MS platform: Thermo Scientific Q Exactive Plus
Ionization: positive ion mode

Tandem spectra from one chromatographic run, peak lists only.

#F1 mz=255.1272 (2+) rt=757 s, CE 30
strong (>30%): 95.0857 113.9640 214.1008 223.1062 225.6088 234.6141
medium (5-30%): 81.0703 105.0702 109.1014 131.9746 159.1174 205.0957 214.6023 223.6077 232.1109 235.1157 246.1222 337.2530

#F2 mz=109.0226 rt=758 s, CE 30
strong (>30%): 68.3096 97.4232
medium (5-30%): 57.2800 67.5600 70.1635

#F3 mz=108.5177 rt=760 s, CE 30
strong (>30%): 61.3500 66.9785 68.5847 68.5885 75.4103 97.4258

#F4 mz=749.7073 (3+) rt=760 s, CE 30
strong (>30%): 177.1124 184.0447 193.0501 206.0581 237.0763 302.0793 385.0935 398.1008 398.6024
medium (5-30%): 162.0316 206.5594 221.1395 281.1028 302.5812 325.1292 399.1046 429.1198 577.1365

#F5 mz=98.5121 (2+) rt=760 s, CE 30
strong (>30%): 56.9429 57.9356 72.9377 81.0703 87.0043 113.9637 131.9745
medium (5-30%): 55.9352 70.0410 85.3194 88.0046 90.9480 96.0094 97.0097 98.5123 115.9642 116.9723 147.6249

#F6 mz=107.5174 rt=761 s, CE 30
strong (>30%): 67.4507 68.5801 68.5841 97.4244
medium (5-30%): 54.3531 95.8905

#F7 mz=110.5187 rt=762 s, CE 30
strong (>30%): 67.9585 67.9624 97.4246
medium (5-30%): 63.4961 70.6624 87.4056

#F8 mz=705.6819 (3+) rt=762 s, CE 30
strong (>30%): 149.0239 177.1127 184.0451 193.0502 206.0581 237.0766 302.0798 385.0930 398.1010 398.6032
medium (5-30%): 163.0394 206.5596 221.1392 281.1034 302.5819 325.1293 399.1066 429.1192

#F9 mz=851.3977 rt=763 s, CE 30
strong (>30%): 437.1945
medium (5-30%): 438.1980
weak (<5%): 89.0600 193.0500

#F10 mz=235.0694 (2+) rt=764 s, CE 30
strong (>30%): 107.0858 135.0807
medium (5-30%): 91.0544 105.0702 108.0891 119.0858 136.0842 144.9587 162.9694 207.0110 209.0267 225.0216 248.0383 249.0213
weak (<5%): 132.9587 133.0651 251.0375 267.0322

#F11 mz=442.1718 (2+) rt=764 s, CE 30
strong (>30%): 119.0858 135.0807 241.0621
medium (5-30%): 69.0342 107.0858 120.0892 200.9849 207.0112 225.0216 241.5639 242.0623 281.1392 308.0991 308.6006 335.0587 347.0436 353.0693 469.1322

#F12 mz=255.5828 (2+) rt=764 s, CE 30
strong (>30%): 107.0858 135.0807
medium (5-30%): 119.0858 136.0842 144.9586 200.9848 207.0110 225.0216 249.0213
weak (<5%): 105.0702 108.0891 162.9693 209.0272 248.0376 251.0377 261.0216 263.0371 267.0322
